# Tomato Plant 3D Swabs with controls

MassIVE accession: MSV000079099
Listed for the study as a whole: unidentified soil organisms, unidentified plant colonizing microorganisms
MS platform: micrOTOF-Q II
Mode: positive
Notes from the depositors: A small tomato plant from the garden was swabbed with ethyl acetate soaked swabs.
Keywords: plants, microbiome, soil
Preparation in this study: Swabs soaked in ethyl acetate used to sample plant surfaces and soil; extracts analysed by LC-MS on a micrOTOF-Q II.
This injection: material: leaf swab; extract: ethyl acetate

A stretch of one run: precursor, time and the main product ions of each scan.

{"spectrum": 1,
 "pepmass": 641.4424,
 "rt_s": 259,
 "ions": [[325.2729, 1], [326.2739, 1], [345.2407, 1], [346.2007, 1], [541.3326, 2], [542.3196, 1], [573.3033, 1], [638.4193, 1], [639.4073, 2], [641.4348, 100]]}

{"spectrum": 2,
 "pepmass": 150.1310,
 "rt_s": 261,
 "ions": [[120.0810, 4], [134.0973, 11], [135.1048, 45], [136.1069, 5], [150.1291, 100]]}

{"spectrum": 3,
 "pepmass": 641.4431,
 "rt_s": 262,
 "ions": [[319.6972, 1], [405.2521, 1], [420.2480, 1], [452.8459, 1], [585.3533, 1], [606.4065, 1], [606.9001, 3], [638.3876, 1], [639.3954, 3], [641.4346, 100]]}

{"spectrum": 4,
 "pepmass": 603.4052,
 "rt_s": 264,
 "ions": [[228.1411, 25], [246.1468, 20], [274.1437, 63], [292.1523, 50], [370.2061, 19], [430.2215, 43], [482.3209, 37], [490.2438, 37], [542.3437, 100], [543.3505, 40]]}

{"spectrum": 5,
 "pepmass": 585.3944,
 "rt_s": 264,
 "ions": [[272.1877, 13], [290.1856, 16], [317.1834, 31], [361.2323, 17], [413.2505, 19], [421.2547, 100], [422.2607, 28], [516.3397, 29], [517.3325, 21], [583.3850, 16]]}

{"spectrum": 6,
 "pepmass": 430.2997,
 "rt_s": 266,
 "ions": [[318.1682, 19], [319.1702, 4], [320.1719, 1], [374.2320, 1], [427.2368, 1], [427.3363, 5], [428.3438, 2], [430.2940, 100]]}

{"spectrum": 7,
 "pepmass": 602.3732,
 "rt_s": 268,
 "ions": [[246.1484, 13], [292.1550, 13], [370.1982, 12], [409.2690, 11], [430.2225, 16], [482.3235, 13], [491.2656, 12], [542.3433, 41], [543.3598, 23], [602.3650, 100]]}

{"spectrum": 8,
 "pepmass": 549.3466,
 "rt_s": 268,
 "ions": [[276.1606, 13], [377.1927, 33], [378.2248, 14], [434.2448, 8], [437.2106, 27], [489.3193, 34], [490.3190, 13], [546.3812, 15], [547.3687, 11], [549.3393, 100]]}

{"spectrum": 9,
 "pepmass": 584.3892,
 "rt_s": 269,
 "ions": [[269.1512, 13], [317.1901, 28], [325.2145, 19], [421.2556, 93], [422.2592, 27], [498.2798, 19], [519.2603, 100], [520.2698, 31], [521.4088, 15], [584.3891, 98]]}

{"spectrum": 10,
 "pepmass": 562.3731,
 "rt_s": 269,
 "ions": [[302.2068, 3], [519.2608, 100], [520.2635, 38], [521.2712, 6], [558.3063, 2], [559.4153, 25], [560.4142, 11], [562.3659, 41]]}

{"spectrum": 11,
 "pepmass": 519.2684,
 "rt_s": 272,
 "ions": [[251.0468, 2], [307.1115, 2], [362.1862, 1], [363.1741, 3], [364.1764, 1], [404.2040, 1], [419.2416, 1], [516.3459, 3], [517.3488, 1], [519.2616, 100]]}

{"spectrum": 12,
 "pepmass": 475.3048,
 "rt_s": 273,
 "ions": [[251.0488, 86], [252.0516, 9], [306.1271, 12], [307.1123, 88], [308.1148, 23], [362.1937, 9], [363.1721, 100], [364.1756, 31], [419.2333, 8], [472.3757, 6]]}

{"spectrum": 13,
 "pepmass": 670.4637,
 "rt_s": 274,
 "ions": [[332.1861, 1], [361.2450, 1], [414.9730, 2], [519.2537, 4], [520.2632, 3], [587.2188, 2], [641.2381, 1], [667.4161, 2], [668.4345, 1], [670.4541, 100]]}

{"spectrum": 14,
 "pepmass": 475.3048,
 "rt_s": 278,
 "ions": [[251.0495, 84], [252.0512, 9], [307.1118, 87], [308.1153, 25], [325.1275, 4], [363.1750, 100], [364.1783, 28], [365.1862, 5], [419.2405, 8], [473.3454, 4]]}

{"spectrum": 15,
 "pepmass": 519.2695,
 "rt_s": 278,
 "ions": [[248.1280, 15], [251.0458, 13], [307.1141, 39], [325.2839, 11], [363.1703, 49], [481.2463, 100], [482.2388, 16], [516.3300, 22], [516.8122, 11], [517.3440, 16]]}

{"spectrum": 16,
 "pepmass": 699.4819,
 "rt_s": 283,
 "ions": [[335.2238, 1], [354.6974, 1], [381.2263, 1], [385.2425, 1], [386.2342, 1], [582.7446, 1], [692.8625, 1], [693.4653, 1], [697.4074, 2], [699.4776, 100]]}

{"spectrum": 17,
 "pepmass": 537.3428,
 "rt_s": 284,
 "ions": [[254.1393, 10], [363.1735, 16], [423.2030, 37], [441.2134, 16], [477.3196, 26], [495.2663, 40], [497.2767, 77], [498.2859, 33], [535.3232, 100], [537.3369, 58]]}

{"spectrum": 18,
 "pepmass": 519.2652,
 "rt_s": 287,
 "ions": [[363.1687, 5], [364.1719, 3], [401.2347, 4], [414.3123, 4], [479.2701, 100], [480.2774, 31], [498.2772, 4], [516.3234, 7], [517.3612, 5], [519.2637, 71]]}

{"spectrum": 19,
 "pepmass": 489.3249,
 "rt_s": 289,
 "ions": [[169.0631, 2], [265.0751, 2], [266.0756, 2], [377.1967, 35], [378.2050, 6], [392.2330, 4], [460.3707, 3], [486.3900, 4], [487.3761, 5], [489.3215, 100]]}

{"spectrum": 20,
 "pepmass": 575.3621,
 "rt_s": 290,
 "ions": [[251.0926, 5], [331.2329, 4], [403.2146, 5], [404.2235, 5], [461.2973, 5], [462.2925, 3], [463.2366, 6], [515.3385, 4], [573.4359, 100], [575.3638, 37]]}

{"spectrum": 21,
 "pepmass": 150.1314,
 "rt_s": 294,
 "ions": [[120.0828, 4], [134.0986, 9], [135.1055, 47], [136.1082, 6], [150.1299, 100]]}

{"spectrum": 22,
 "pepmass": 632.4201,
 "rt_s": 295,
 "ions": [[293.1779, 17], [308.1505, 13], [344.1739, 13], [460.2691, 19], [516.3344, 17], [572.4003, 38], [573.3963, 23], [575.3556, 15], [630.4095, 24], [632.4177, 100]]}

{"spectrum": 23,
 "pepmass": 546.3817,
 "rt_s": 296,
 "ions": [[183.0684, 7], [377.1922, 11], [432.2374, 8], [434.2469, 19], [437.2190, 7], [489.3210, 18], [490.3124, 10], [543.4282, 29], [544.3738, 32], [546.3790, 100]]}

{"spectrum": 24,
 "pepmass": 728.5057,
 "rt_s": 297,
 "ions": [[346.1667, 2], [463.3018, 2], [601.3739, 2], [649.4869, 2], [670.4309, 3], [671.4463, 4], [672.4576, 3], [685.4249, 3], [686.4326, 2], [728.4991, 100]]}

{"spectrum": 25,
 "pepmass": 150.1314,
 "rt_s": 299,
 "ions": [[134.0984, 6], [135.1054, 38], [136.1076, 5], [150.1296, 100]]}

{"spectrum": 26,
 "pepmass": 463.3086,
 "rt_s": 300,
 "ions": [[295.1156, 30], [351.1824, 100], [353.1907, 24], [407.2346, 18], [423.3192, 26], [460.3608, 17], [461.3461, 18]]}

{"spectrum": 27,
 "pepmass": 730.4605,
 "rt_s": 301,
 "ions": [[260.1684, 16], [282.1472, 15], [300.1595, 33], [346.1666, 27], [498.2856, 13], [670.4297, 43], [671.4389, 24], [672.4415, 25], [728.4957, 55], [730.4539, 100]]}

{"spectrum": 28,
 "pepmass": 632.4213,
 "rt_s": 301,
 "ions": [[248.1316, 52], [266.1413, 52], [284.1539, 26], [293.1770, 63], [319.1852, 17], [460.2690, 25], [477.3204, 35], [491.3384, 19], [563.3561, 27], [632.4164, 100]]}

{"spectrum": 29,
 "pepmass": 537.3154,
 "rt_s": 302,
 "ions": [[181.1228, 3], [204.1417, 3], [208.1380, 3], [236.1346, 2], [316.2575, 4], [317.2640, 2], [424.4285, 2], [497.2782, 4], [534.4730, 2], [537.3115, 100]]}

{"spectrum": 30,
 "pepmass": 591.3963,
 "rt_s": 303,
 "ions": [[293.0605, 5], [367.1360, 31], [461.2474, 17], [463.2555, 5], [479.2642, 100], [480.2654, 32], [517.3185, 5], [518.3112, 5], [535.3309, 9], [589.4117, 5]]}

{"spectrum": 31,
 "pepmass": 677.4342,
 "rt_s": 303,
 "ions": [[393.1572, 11], [505.2789, 34], [506.2814, 12], [565.2996, 15], [617.4065, 42], [618.4093, 23], [619.4151, 8], [642.4268, 9], [674.4607, 8], [677.4272, 100]]}

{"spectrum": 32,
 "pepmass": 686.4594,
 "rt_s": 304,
 "ions": [[150.1290, 29], [283.1286, 7], [305.1425, 8], [388.2239, 11], [569.3879, 10], [620.4030, 9], [629.4021, 12], [672.9448, 7], [684.4218, 10], [686.4565, 100]]}

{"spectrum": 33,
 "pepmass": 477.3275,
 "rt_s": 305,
 "ions": [[153.0555, 4], [171.0647, 1], [253.0708, 1], [305.1746, 1], [365.1950, 22], [366.1996, 4], [417.2965, 2], [477.3210, 100]]}

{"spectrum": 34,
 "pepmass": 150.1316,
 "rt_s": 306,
 "ions": [[120.0814, 2], [134.0973, 11], [135.1056, 52], [136.1088, 8], [150.1292, 100]]}

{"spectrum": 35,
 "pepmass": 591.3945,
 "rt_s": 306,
 "ions": [[136.1114, 3], [349.1213, 2], [367.1354, 4], [368.1489, 1], [461.2513, 4], [479.2621, 25], [480.2637, 10], [481.2764, 2], [517.3136, 3], [591.3879, 100]]}

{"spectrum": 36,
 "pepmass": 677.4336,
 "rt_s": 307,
 "ions": [[393.1479, 12], [477.3181, 12], [505.2732, 29], [506.2747, 12], [565.2980, 14], [566.3000, 11], [617.3983, 90], [618.4056, 33], [674.4555, 26], [677.4288, 100]]}

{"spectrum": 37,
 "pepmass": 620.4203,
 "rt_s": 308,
 "ions": [[247.1674, 40], [317.1883, 100], [335.1998, 90], [450.2874, 56], [477.3136, 66], [555.4056, 42], [560.3923, 91], [562.4055, 67], [617.4606, 42], [618.4294, 66]]}

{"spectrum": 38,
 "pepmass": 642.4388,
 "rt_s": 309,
 "ions": [[317.1893, 8], [335.1993, 7], [477.3176, 100], [478.3229, 34], [529.3286, 4], [532.2872, 4], [581.4285, 6], [584.3943, 15], [585.3934, 5], [639.4374, 6]]}

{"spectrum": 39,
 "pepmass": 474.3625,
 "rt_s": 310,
 "ions": [[153.0558, 2], [171.0675, 2], [360.2153, 3], [361.1962, 2], [362.2323, 18], [363.2366, 4], [365.1976, 3], [417.2935, 2], [472.3406, 4], [474.3571, 100]]}

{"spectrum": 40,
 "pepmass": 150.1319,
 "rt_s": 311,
 "ions": [[120.0813, 2], [134.0982, 9], [135.1057, 52], [136.1079, 5], [150.1296, 100]]}

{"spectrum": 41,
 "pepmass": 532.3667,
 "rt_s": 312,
 "ions": [[305.1234, 7], [361.1918, 18], [362.1883, 4], [417.2545, 7], [473.3385, 4], [485.3211, 4], [495.2983, 100], [496.3104, 10], [529.3969, 4], [530.4446, 5]]}

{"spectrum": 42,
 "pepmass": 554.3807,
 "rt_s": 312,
 "ions": [[161.1080, 18], [248.1302, 37], [267.1347, 26], [391.2780, 45], [392.2702, 20], [414.2617, 23], [443.2876, 100], [550.6228, 25], [551.3346, 20], [551.6335, 39]]}

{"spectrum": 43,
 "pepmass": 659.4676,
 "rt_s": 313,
 "ions": [[246.1499, 35], [274.1429, 39], [292.1558, 89], [374.1581, 30], [426.2592, 40], [486.2804, 72], [538.3846, 25], [546.3036, 41], [598.4079, 100], [599.4125, 39]]}

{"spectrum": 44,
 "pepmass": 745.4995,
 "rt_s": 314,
 "ions": [[379.2227, 66], [380.2260, 21], [491.3481, 46], [572.3176, 23], [624.4225, 28], [663.4934, 24], [684.4476, 36], [685.4714, 100], [686.4802, 49], [745.4908, 67]]}

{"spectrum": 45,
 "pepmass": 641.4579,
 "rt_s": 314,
 "ions": [[317.1911, 15], [365.1964, 20], [400.2381, 8], [417.3068, 10], [460.2658, 9], [477.3184, 100], [478.3206, 24], [512.3708, 9], [572.3903, 65], [573.3967, 17]]}

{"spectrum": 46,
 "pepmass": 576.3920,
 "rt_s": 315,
 "ions": [[266.1410, 4], [400.2473, 4], [401.2524, 5], [460.2668, 6], [461.2742, 9], [512.3723, 5], [513.3760, 10], [572.3914, 32], [573.3991, 100], [574.4028, 31]]}

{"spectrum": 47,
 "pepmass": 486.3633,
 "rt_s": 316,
 "ions": [[262.1064, 3], [374.2303, 27], [375.2336, 5], [376.2353, 1], [483.2926, 1], [486.3565, 100]]}

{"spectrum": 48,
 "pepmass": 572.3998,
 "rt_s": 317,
 "ions": [[150.1273, 37], [248.1272, 75], [266.1395, 37], [288.1218, 34], [400.2466, 71], [401.2494, 36], [460.2621, 97], [461.2866, 39], [512.3666, 100], [513.3706, 28]]}

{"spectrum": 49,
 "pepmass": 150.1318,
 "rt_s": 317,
 "ions": [[120.0791, 3], [134.0968, 8], [135.1047, 44], [136.1087, 5], [150.1291, 100]]}

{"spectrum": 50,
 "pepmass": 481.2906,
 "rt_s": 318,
 "ions": [[172.0627, 6], [222.1196, 9], [240.1266, 16], [292.1222, 9], [293.1248, 14], [348.1799, 13], [374.2229, 17], [477.3080, 14], [478.3247, 25], [479.3669, 100]]}

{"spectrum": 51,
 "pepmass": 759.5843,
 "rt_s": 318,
 "ions": [[195.1402, 83], [255.1613, 47], [293.1747, 61], [391.2825, 91], [588.3459, 53], [697.4733, 36], [700.4775, 100], [701.4760, 33], [757.4963, 43], [758.0214, 31]]}

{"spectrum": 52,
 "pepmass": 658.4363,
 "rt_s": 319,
 "ions": [[223.1459, 22], [269.1512, 31], [333.1449, 24], [353.2058, 23], [465.3261, 32], [487.3107, 21], [547.3295, 29], [577.4523, 29], [599.4333, 100], [600.4395, 32]]}

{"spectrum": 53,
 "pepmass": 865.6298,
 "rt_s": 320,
 "ions": [[212.1159, 100], [363.1393, 29], [410.2591, 27], [477.3041, 42], [669.4475, 43], [781.5763, 34], [803.4860, 44], [804.5066, 29], [841.5842, 63], [863.5335, 55]]}

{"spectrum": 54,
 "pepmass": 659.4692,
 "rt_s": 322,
 "ions": [[269.1516, 35], [353.2091, 25], [381.2740, 27], [443.3258, 20], [465.3315, 38], [487.3131, 27], [577.4546, 33], [599.4381, 100], [600.4404, 49], [659.4633, 100]]}

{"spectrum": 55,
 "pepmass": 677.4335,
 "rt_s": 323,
 "ions": [[239.0941, 35], [279.0894, 41], [505.2816, 15], [567.3082, 17], [617.4020, 30], [618.4052, 18], [619.4141, 15], [674.4559, 25], [675.4678, 28], [677.4279, 100]]}

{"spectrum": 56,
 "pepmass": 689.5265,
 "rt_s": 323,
 "ions": [[368.2044, 3], [424.2667, 2], [498.3391, 2], [520.3290, 2], [579.3134, 2], [580.3247, 2], [610.4717, 5], [632.4427, 10], [633.4506, 2], [689.5172, 100]]}

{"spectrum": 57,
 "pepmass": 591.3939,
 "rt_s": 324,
 "ions": [[213.0782, 5], [419.2340, 4], [421.2531, 6], [479.2596, 21], [480.2639, 7], [481.2764, 15], [531.3652, 4], [533.3762, 9], [535.3215, 5], [591.3865, 100]]}

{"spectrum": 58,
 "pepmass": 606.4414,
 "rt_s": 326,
 "ions": [[217.1202, 7], [276.1606, 36], [277.1648, 9], [304.1549, 25], [322.1684, 100], [323.1700, 18], [434.2877, 26], [435.2956, 8], [493.2753, 7], [546.4196, 11]]}

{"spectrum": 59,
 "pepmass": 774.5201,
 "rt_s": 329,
 "ions": [[288.1590, 18], [295.1179, 13], [334.1683, 26], [542.3454, 15], [602.3627, 20], [654.4681, 17], [714.4919, 57], [715.4949, 26], [772.4984, 18], [774.5132, 100]]}

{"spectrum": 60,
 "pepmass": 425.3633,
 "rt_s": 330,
 "ions": [[407.2942, 3], [408.3058, 1], [423.3286, 46], [425.3598, 100]]}

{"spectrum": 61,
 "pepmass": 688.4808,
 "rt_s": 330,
 "ions": [[251.0931, 24], [269.1042, 8], [308.1493, 13], [516.3299, 24], [576.3501, 13], [628.4542, 29], [629.4572, 15], [631.4165, 14], [686.4604, 17], [688.4765, 100]]}

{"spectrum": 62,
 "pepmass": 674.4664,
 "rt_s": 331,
 "ions": [[225.0815, 10], [293.1783, 7], [381.1554, 5], [433.2526, 11], [493.2763, 10], [545.3799, 17], [546.3846, 8], [605.3995, 100], [606.4055, 28], [607.4031, 9]]}

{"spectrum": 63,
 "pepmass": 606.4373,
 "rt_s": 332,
 "ions": [[161.0611, 14], [179.0720, 13], [207.0681, 20], [225.0786, 59], [321.1328, 13], [433.2563, 54], [434.2606, 13], [493.2776, 47], [545.3804, 100], [546.3851, 36]]}

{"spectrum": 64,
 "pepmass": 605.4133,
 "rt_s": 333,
 "ions": [[207.0679, 24], [225.0779, 78], [433.2544, 55], [434.2581, 17], [490.3133, 29], [493.2752, 50], [545.3794, 100], [546.3825, 42], [602.4387, 84], [603.4415, 47]]}

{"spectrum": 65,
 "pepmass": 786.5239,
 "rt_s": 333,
 "ions": [[254.1553, 34], [282.1516, 32], [300.1591, 47], [318.1720, 36], [346.1647, 81], [554.3433, 44], [614.3645, 44], [666.4691, 33], [726.4921, 100], [727.5013, 58]]}

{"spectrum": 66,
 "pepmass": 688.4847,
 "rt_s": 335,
 "ions": [[233.0827, 37], [251.0954, 45], [514.3135, 52], [516.3215, 37], [626.4404, 61], [627.4397, 32], [628.4536, 62], [629.4569, 44], [631.4144, 47], [686.4545, 100]]}

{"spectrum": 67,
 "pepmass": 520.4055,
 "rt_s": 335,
 "ions": [[250.1408, 8], [278.1286, 7], [295.1114, 6], [296.1461, 6], [307.1127, 6], [363.1667, 7], [407.2391, 100], [408.2411, 28], [409.2444, 5], [517.3940, 7]]}

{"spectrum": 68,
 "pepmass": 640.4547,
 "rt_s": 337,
 "ions": [[150.1272, 47], [212.1229, 81], [293.1685, 100], [462.9807, 63], [519.3636, 64], [624.7745, 63], [637.4722, 55], [638.3904, 48]]}

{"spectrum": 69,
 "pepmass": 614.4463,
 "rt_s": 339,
 "ions": [[372.1754, 1], [390.1870, 10], [391.1913, 2], [428.2419, 1], [446.2490, 1], [502.3115, 33], [503.3158, 11], [504.3201, 2], [558.3754, 1], [614.4373, 100]]}

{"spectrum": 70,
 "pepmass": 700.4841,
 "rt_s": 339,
 "ions": [[274.1437, 10], [320.1530, 27], [416.2125, 12], [459.3168, 14], [528.3307, 15], [588.3485, 13], [589.3780, 29], [640.4562, 21], [641.4575, 11], [700.4760, 100]]}

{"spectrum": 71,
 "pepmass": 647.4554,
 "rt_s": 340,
 "ions": [[150.1273, 2], [311.0762, 2], [405.1898, 3], [423.2007, 9], [424.2033, 1], [517.3127, 3], [535.3251, 25], [536.3265, 10], [537.3202, 1], [647.4501, 100]]}

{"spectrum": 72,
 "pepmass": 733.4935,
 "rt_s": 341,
 "ions": [[449.2150, 31], [561.3409, 61], [562.3366, 13], [621.3594, 27], [669.4304, 13], [673.4679, 55], [674.4656, 28], [675.4742, 9], [731.5513, 28], [733.4889, 100]]}

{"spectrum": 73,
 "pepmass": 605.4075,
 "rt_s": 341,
 "ions": [[150.1303, 16], [207.0681, 12], [225.0861, 29], [433.2537, 15], [493.2848, 30], [545.3742, 21], [546.3868, 13], [563.3604, 18], [603.4418, 23], [605.4046, 100]]}

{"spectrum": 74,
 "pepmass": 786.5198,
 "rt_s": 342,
 "ions": [[300.1601, 43], [305.1567, 41], [346.1637, 43], [461.2274, 25], [675.4138, 40], [705.5400, 41], [726.4807, 24], [727.5241, 100], [728.5267, 32], [786.5153, 92]]}

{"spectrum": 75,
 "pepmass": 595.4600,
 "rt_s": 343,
 "ions": [[150.1275, 14], [385.1487, 4], [441.2159, 12], [461.3053, 3], [497.2793, 100], [498.2849, 31], [499.2835, 7], [512.1597, 3], [593.3853, 5], [595.4554, 27]]}

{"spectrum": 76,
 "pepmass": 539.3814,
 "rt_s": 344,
 "ions": [[138.1639, 10], [299.2353, 92], [300.2412, 19], [313.2506, 100], [314.2555, 17], [315.2473, 9], [469.4384, 16], [504.3955, 6], [536.5172, 18], [537.4584, 18]]}

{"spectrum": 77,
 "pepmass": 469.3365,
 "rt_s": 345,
 "ions": [[329.2507, 46], [425.4246, 10], [467.4866, 100]]}

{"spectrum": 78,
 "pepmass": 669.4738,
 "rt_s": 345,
 "ions": [[150.1617, 100], [151.1634, 15], [159.0004, 14], [409.3066, 25], [469.4325, 33], [553.4742, 27], [615.2617, 20], [665.6340, 35], [666.6313, 53], [667.6450, 32]]}

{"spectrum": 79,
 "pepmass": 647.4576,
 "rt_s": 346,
 "ions": [[150.1557, 19], [423.3052, 13], [452.4449, 22], [497.3939, 16], [517.4391, 30], [518.4321, 13], [535.4456, 100], [536.4363, 29], [587.5667, 14], [590.5269, 14]]}

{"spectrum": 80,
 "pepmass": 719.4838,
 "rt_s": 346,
 "ions": [[221.1263, 24], [249.1319, 24], [267.1456, 60], [279.2137, 24], [549.4618, 25], [607.4876, 71], [608.4695, 25], [609.4797, 26], [661.6055, 100], [662.6178, 28]]}

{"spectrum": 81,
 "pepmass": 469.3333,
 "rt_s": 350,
 "ions": [[170.9898, 14], [329.1315, 9], [330.1389, 11], [373.2383, 26], [423.3076, 12], [466.3496, 8], [467.3328, 100]]}

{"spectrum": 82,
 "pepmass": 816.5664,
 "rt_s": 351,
 "ions": [[277.0828, 40], [305.0726, 44], [323.0797, 61], [362.1213, 36], [532.2302, 42], [644.3427, 76], [756.4603, 72], [757.4596, 54], [759.4202, 100], [814.4666, 60]]}

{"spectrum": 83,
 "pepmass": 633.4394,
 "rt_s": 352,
 "ions": [[409.1425, 15], [411.1584, 14], [467.2127, 14], [497.3132, 10], [498.3153, 8], [521.2558, 68], [522.2586, 16], [523.2695, 100], [524.2643, 22], [577.3109, 7]]}

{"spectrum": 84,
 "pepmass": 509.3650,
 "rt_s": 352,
 "ions": [[285.0855, 18], [324.1690, 14], [397.1945, 100], [398.1999, 20], [438.1897, 7], [467.3132, 5], [469.2726, 47], [470.2903, 6], [471.2679, 6], [507.3098, 10]]}

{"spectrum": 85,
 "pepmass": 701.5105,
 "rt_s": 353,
 "ions": [[355.1056, 7], [495.2038, 7], [589.3151, 7], [594.3322, 9], [633.3691, 11], [635.3890, 14], [698.4089, 45], [698.9149, 100], [699.4206, 36], [699.9158, 15]]}

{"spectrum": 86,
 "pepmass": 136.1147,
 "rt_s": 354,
 "ions": [[120.0646, 13], [121.0788, 100], [122.0812, 8], [134.0813, 17]]}

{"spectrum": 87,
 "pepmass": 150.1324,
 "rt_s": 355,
 "ions": [[120.0707, 5], [134.0835, 24], [135.0920, 100], [136.0947, 16]]}

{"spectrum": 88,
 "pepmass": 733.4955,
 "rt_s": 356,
 "ions": [[233.0634, 38], [279.0583, 82], [289.1152, 28], [298.0788, 28], [547.6683, 34], [561.2866, 69], [562.2817, 29], [673.3995, 100], [675.4160, 28], [730.4494, 45]]}

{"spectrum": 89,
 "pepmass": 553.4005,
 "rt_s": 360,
 "ions": [[263.2581, 6], [313.2526, 100], [314.2558, 18], [315.2512, 5]]}

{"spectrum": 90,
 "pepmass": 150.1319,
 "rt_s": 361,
 "ions": [[120.1076, 6], [134.1265, 21], [135.1353, 100], [136.1385, 12]]}

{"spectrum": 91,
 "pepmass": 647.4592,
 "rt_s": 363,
 "ions": [[213.1255, 5], [286.2101, 5], [423.2929, 22], [461.3477, 5], [535.4415, 100], [536.4467, 38], [537.4544, 22], [538.4594, 5], [589.5719, 6], [591.5178, 9]]}

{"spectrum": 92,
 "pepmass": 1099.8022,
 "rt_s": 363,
 "ions": [[263.2576, 7], [313.2521, 98], [314.2514, 10], [396.3070, 5], [553.5119, 100], [554.5149, 32], [555.5234, 10], [569.5154, 11], [647.5983, 5], [1041.9263, 7]]}

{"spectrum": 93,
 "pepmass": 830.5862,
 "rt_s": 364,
 "ions": [[277.1699, 33], [288.2235, 31], [334.2393, 52], [486.3862, 53], [546.4218, 28], [598.5389, 31], [658.5739, 62], [770.7225, 100], [771.7242, 50], [828.7436, 53]]}

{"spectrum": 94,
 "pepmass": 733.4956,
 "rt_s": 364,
 "ions": [[250.2026, 36], [279.1527, 38], [293.2394, 100], [294.2012, 79], [391.3748, 52], [477.4132, 61], [673.6116, 81], [674.6225, 52], [730.6763, 79], [731.6882, 83]]}

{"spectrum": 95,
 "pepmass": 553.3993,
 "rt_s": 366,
 "ions": [[263.2002, 5], [313.1832, 100], [314.1859, 19], [315.1802, 7]]}

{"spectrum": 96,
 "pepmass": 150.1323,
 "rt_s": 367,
 "ions": [[120.0814, 2], [122.0950, 1], [134.0981, 9], [135.1058, 51], [136.1077, 5], [150.1294, 100]]}

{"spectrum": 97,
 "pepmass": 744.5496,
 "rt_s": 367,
 "ions": [[251.0940, 83], [269.1035, 81], [460.2650, 36], [515.3314, 37], [572.3923, 57], [575.3528, 50], [635.3760, 30], [684.5179, 58], [687.4801, 100], [742.5209, 35]]}

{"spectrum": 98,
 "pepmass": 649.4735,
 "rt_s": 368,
 "ions": [[211.0603, 6], [363.1790, 8], [423.2009, 12], [474.2964, 6], [475.3043, 14], [535.3227, 35], [536.3248, 12], [587.4256, 13], [588.4294, 9], [647.4505, 100]]}

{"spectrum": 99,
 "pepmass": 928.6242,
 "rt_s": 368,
 "ions": [[308.1658, 16], [326.1743, 34], [344.1855, 23], [372.1821, 45], [390.1938, 26], [584.3167, 19], [808.5739, 19], [868.5948, 34], [869.6111, 43], [928.6135, 100]]}

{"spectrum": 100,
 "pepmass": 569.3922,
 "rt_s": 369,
 "ions": [[226.9532, 3], [313.1787, 16], [314.1891, 3], [326.2080, 3], [327.1962, 16], [328.2052, 6], [329.1782, 3], [499.3783, 4], [567.4069, 12], [569.3906, 100]]}
